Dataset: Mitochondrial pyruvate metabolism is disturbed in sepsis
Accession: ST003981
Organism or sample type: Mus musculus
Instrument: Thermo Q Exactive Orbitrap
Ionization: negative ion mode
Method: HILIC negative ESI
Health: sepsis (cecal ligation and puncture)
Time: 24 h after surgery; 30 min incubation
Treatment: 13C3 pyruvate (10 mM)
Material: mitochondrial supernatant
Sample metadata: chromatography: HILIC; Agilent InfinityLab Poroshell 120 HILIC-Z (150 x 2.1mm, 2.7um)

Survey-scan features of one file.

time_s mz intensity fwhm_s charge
782 240.124 7.3e5 42 -
782 242.139 3.1e6 86 -
783 173.101 5.0e5 154 -
784 147.030 8.6e5 6 -
784 139.040 4.0e5 9 -
788 194.118 3.8e5 161 -
789 147.030 1.1e6 4 -
789 169.050 1.9e6 113 -
790 127.040 3.8e6 73 -
790 83.050 3.4e5 79 -
791 125.061 1.5e6 68 -
791 171.030 4.3e5 7 -
795 147.030 1.5e6 6 -
795 155.002 8.7e6 6 -
795 172.958 6.3e6 150 -
795 171.066 3.5e6 102 1
795 141.056 2.7e6 20 -
795 154.087 2.7e6 81 1
795 169.017 1.5e6 343 -
795 153.056 1.4e6 204 1
795 150.056 1.4e6 213 -
795 238.108 1.3e6 82 -
795 214.108 1.0e6 224 -
795 232.978 1.0e6 223 -
795 240.123 9.3e5 12 -
795 210.113 8.4e5 147 -
795 172.061 5.4e5 212 -
795 139.040 5.4e5 3 -
795 182.046 5.2e5 42 -
795 271.202 5.0e5 85 -
795 254.960 3.9e5 92 -
795 216.087 3.5e5 191 -
795 199.145 3.2e5 62 -
795 259.165 3.2e5 62 -
795 288.108 3.0e5 62 -
798 147.030 1.6e6 3 -
799 115.040 6.5e6 31 -
799 139.040 4.0e5 3 -
800 240.123 7.1e5 2 -
801 126.020 9.8e5 34 -
